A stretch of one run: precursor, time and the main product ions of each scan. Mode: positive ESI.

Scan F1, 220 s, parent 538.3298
peaks = {89.0592: 52.2, 131.0723: 11.5, 133.0862: 100.0, 177.1126: 81.2, 178.1164: 13.4, 221.1397: 18.4, 222.1431: 10.8, 239.1531: 8.8, 247.0759: 11.3, 265.1582: 12.6, 309.1866: 10.1, 327.1975: 13.2, 353.2233: 15.8, 424.4890: 8.8}

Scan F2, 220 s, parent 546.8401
peaks = {89.0594: 60.2, 117.0896: 23.1, 133.0871: 100.0, 134.0919: 10.7, 155.0996: 12.0, 161.0951: 11.5, 166.0912: 17.1, 177.1115: 56.2, 221.1398: 31.9, 327.1970: 22.7, 397.2375: 12.2, 400.1474: 11.7, 545.1551: 16.0, 545.2716: 11.8}

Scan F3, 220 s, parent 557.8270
peaks = {80.0535: 13.0, 89.0597: 54.2, 109.1071: 11.3, 133.0860: 100.0, 163.0797: 10.6, 175.0939: 13.9, 177.1112: 35.4, 181.0466: 11.9, 182.0605: 11.0, 240.1014: 12.2, 249.0158: 11.0, 265.1624: 13.7, 283.1783: 23.1, 557.8242: 18.2}

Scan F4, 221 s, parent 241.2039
peaks = {95.0838: 100.0, 123.1178: 60.4, 124.1160: 36.9, 141.1292: 45.9, 144.9931: 49.6, 161.0954: 45.0, 181.0852: 44.1, 189.0868: 66.7, 201.0942: 38.7, 207.1394: 55.9, 225.1145: 33.3, 225.1887: 42.3, 226.1070: 43.2, 241.2051: 90.1}

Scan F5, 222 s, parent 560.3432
peaks = {89.0590: 39.6, 117.0927: 8.7, 124.0794: 7.6, 131.0721: 5.1, 133.0845: 100.0, 177.1116: 78.4, 178.1187: 9.1, 199.1261: 8.8, 201.1103: 6.1, 221.1398: 27.9, 265.1665: 14.9, 266.1693: 7.3, 283.1757: 9.1, 327.2118: 8.4}

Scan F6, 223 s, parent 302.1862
peaks = {94.0724: 12.5, 95.0585: 19.1, 96.0635: 17.3, 121.0674: 12.3, 137.0876: 12.1, 175.1122: 13.7, 198.0723: 15.1, 245.0545: 15.1, 249.1353: 12.5, 258.1993: 100.0, 259.1960: 40.5, 267.1849: 17.5, 285.1661: 13.9, 302.1848: 69.8}

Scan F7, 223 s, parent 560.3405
peaks = {87.0455: 16.4, 89.0579: 54.1, 133.0834: 100.0, 134.0860: 21.0, 177.1097: 76.2, 178.1148: 35.9, 191.1407: 15.1, 219.1201: 23.4, 221.1333: 48.4, 237.1258: 14.2, 259.0965: 14.7, 349.2058: 37.4, 351.1956: 16.1, 523.2474: 20.0}

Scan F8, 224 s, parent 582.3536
peaks = {89.0615: 79.7, 133.0844: 100.0, 177.0774: 10.3, 177.1114: 69.5, 178.1203: 11.0, 191.0906: 8.9, 221.1356: 27.4, 229.0570: 11.4, 239.1490: 18.0, 283.1773: 26.9, 309.1911: 14.0, 327.2038: 11.1, 371.2267: 12.9, 582.3535: 14.5}

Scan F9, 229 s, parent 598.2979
peaks = {133.0522: 11.2, 162.0675: 14.0, 167.0672: 15.5, 167.1026: 9.9, 177.1223: 11.4, 179.1083: 10.6, 184.0736: 100.0, 209.0850: 12.5, 283.1780: 9.3, 357.1511: 9.1, 459.2804: 10.0, 498.2855: 10.9, 596.3467: 9.3, 598.2957: 35.4}

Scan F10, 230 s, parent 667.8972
peaks = {90.0631: 21.1, 117.0888: 26.7, 131.0695: 22.9, 133.0837: 73.7, 177.1135: 100.0, 178.1157: 26.5, 233.0715: 20.9, 265.1624: 29.0, 309.1810: 22.5, 353.2129: 22.7, 659.3742: 31.7, 665.4083: 22.0, 665.9205: 35.1, 667.8900: 67.9}

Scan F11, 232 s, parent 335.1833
peaks = {75.0425: 5.0, 135.0843: 8.8, 145.0837: 5.0, 157.0852: 5.1, 167.1484: 8.4, 183.1009: 6.4, 219.1378: 7.4, 221.0475: 5.3, 257.0740: 8.0, 295.1473: 5.7, 306.1440: 5.1, 333.1595: 6.5, 333.2095: 6.2, 335.1808: 100.0}

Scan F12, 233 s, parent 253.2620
peaks = {105.0723: 9.7, 111.0435: 12.8, 169.0845: 6.7, 197.1258: 11.9, 201.0442: 6.0, 207.1387: 11.2, 224.1757: 8.3, 234.1191: 6.7, 234.1528: 8.3, 235.1241: 8.6, 235.1733: 12.6, 238.1510: 5.7, 253.2636: 100.0}

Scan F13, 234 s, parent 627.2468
peaks = {86.0938: 18.8, 151.0415: 100.0, 169.0494: 21.2, 205.0820: 25.6, 235.0915: 20.9, 253.0664: 27.7, 291.1155: 25.1, 297.1469: 35.5, 313.0937: 64.5, 315.1603: 26.1, 339.1583: 23.2, 354.1249: 18.8, 419.2259: 19.3, 459.1974: 21.4}

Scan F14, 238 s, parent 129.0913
peaks = {87.0466: 12.8, 129.0907: 100.0}

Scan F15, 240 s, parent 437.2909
peaks = {143.1105: 4.9, 187.1182: 5.6, 199.1308: 7.4, 218.1370: 5.9, 239.1504: 4.6, 251.1643: 14.7, 267.1245: 5.0, 285.1211: 5.1, 291.2148: 4.7, 357.1541: 4.8, 435.2042: 10.5, 435.2400: 22.8, 435.2792: 11.6, 437.2854: 100.0}

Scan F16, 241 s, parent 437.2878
peaks = {123.0421: 7.2, 175.0934: 9.2, 177.1100: 11.0, 205.1197: 8.6, 246.1394: 6.5, 265.1631: 6.9, 277.0881: 7.4, 278.0887: 6.0, 279.1484: 7.2, 407.4909: 7.4, 417.2669: 6.4, 421.2052: 6.1, 435.2659: 24.2, 437.2841: 100.0}

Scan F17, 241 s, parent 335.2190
peaks = {137.1001: 4.8, 155.1076: 9.8, 165.0562: 8.5, 167.0716: 5.3, 193.1645: 4.5, 217.1280: 4.7, 243.0714: 5.0, 253.0638: 7.6, 273.2117: 4.8, 277.1761: 26.3, 285.0641: 6.1, 315.2068: 6.8, 333.1853: 5.8, 335.2219: 100.0}

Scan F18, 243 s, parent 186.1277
peaks = {95.0152: 9.6, 99.0578: 8.9, 107.0542: 10.0, 111.0814: 11.3, 127.0954: 9.6, 145.1042: 16.1, 163.1149: 100.0, 164.1194: 17.4, 164.9294: 2.4, 168.1178: 6.7, 181.1231: 37.7, 181.9430: 4.1, 182.1390: 10.6, 186.1306: 61.2}

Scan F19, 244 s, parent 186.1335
peaks = {79.0208: 6.9, 81.0177: 8.9, 89.0434: 6.3, 103.0443: 10.5, 109.0980: 8.8, 119.9539: 8.9, 121.1002: 7.4, 127.0900: 10.3, 145.1067: 15.3, 149.1250: 7.0, 163.1156: 100.0, 181.1285: 26.6, 181.9771: 7.8, 186.1317: 96.7}

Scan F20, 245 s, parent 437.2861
peaks = {89.0618: 12.3, 107.0725: 9.1, 133.0854: 11.4, 175.0450: 5.1, 205.0850: 5.2, 207.1489: 5.4, 251.1231: 5.3, 264.1674: 5.1, 271.1183: 5.8, 306.2008: 5.5, 309.0590: 5.7, 435.2288: 21.7, 435.2719: 34.2, 437.2898: 100.0}

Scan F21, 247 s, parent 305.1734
peaks = {165.0929: 14.2, 173.0933: 13.3, 177.0919: 19.0, 189.1637: 19.3, 199.0322: 13.6, 203.0914: 15.2, 215.1124: 11.7, 217.0772: 18.4, 241.0032: 12.3, 253.1893: 11.7, 260.2016: 13.3, 269.2105: 12.7, 303.2221: 15.8, 305.1735: 100.0}

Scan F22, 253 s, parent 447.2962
peaks = {89.0590: 3.1, 133.0865: 4.0, 176.0703: 3.0, 177.1084: 5.6, 190.1264: 3.1, 221.1426: 4.8, 233.0766: 2.9, 275.1991: 3.1, 320.1839: 2.9, 411.2681: 4.6, 412.2840: 3.0, 414.2107: 3.9, 445.1981: 3.0, 447.2913: 100.0}

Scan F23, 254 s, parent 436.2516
peaks = {143.0898: 44.2, 152.0601: 48.1, 155.0994: 59.0, 175.0914: 51.3, 177.1150: 93.6, 205.0865: 38.5, 213.1138: 100.0, 221.1346: 41.0, 227.1276: 80.2, 233.1423: 39.8, 319.1463: 59.0, 377.2294: 66.7, 401.2206: 56.4, 418.3018: 39.1}

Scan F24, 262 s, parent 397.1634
peaks = {93.0675: 16.0, 95.0825: 14.8, 109.0999: 16.0, 165.1197: 18.2, 175.0399: 48.4, 187.1103: 17.4, 195.1099: 14.8, 199.0949: 14.5, 245.1158: 42.4, 251.1719: 17.9, 293.1208: 17.4, 341.2670: 17.2, 395.2698: 16.2, 397.1657: 100.0}

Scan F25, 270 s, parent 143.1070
peaks = {97.1000: 8.0, 97.9657: 11.4, 125.1006: 15.2, 126.0348: 9.2, 132.9794: 10.4, 143.1086: 100.0}

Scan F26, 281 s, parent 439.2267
peaks = {80.0558: 19.2, 81.0678: 17.4, 135.0841: 11.3, 169.0993: 11.7, 171.0996: 10.9, 177.1130: 10.9, 206.0651: 11.3, 249.1916: 15.7, 331.2659: 12.6, 419.2385: 16.1, 420.2714: 10.7, 437.2659: 21.3, 437.3904: 16.9, 439.2274: 100.0}

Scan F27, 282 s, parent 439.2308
peaks = {109.0980: 7.3, 125.0603: 6.9, 133.0884: 6.0, 179.0513: 4.7, 225.1474: 5.1, 230.1356: 5.6, 263.1954: 4.8, 266.1164: 6.1, 279.1232: 4.9, 289.1343: 5.0, 323.1756: 5.3, 437.2516: 8.6, 437.2806: 13.5, 439.2295: 100.0}

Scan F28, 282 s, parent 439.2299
peaks = {95.0875: 7.9, 97.0666: 10.2, 187.1119: 8.2, 195.0984: 15.2, 222.1666: 7.4, 229.1415: 8.8, 238.1435: 7.9, 252.1461: 12.7, 283.1797: 9.2, 406.2617: 7.7, 437.2831: 16.0, 437.3091: 8.3, 437.4659: 7.8, 439.2310: 100.0}

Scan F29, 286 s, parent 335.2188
peaks = {139.0769: 3.2, 181.0869: 3.3, 213.1797: 3.4, 221.0500: 3.0, 221.1371: 5.2, 251.1666: 4.0, 253.1140: 5.3, 270.2014: 3.3, 291.1958: 4.2, 317.2162: 8.7, 318.2175: 3.5, 319.1501: 2.9, 333.1976: 10.5, 335.2176: 100.0}

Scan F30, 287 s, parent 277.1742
peaks = {99.9939: 6.8, 111.1247: 9.0, 125.0991: 10.3, 151.1096: 7.8, 162.9726: 13.5, 165.1238: 10.7, 188.9783: 10.7, 195.0658: 9.1, 217.1519: 6.8, 219.1862: 16.4, 237.1498: 6.6, 259.2212: 9.5, 275.2702: 20.6, 277.1757: 100.0}

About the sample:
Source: Homo sapiens
MS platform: maXis
Preparation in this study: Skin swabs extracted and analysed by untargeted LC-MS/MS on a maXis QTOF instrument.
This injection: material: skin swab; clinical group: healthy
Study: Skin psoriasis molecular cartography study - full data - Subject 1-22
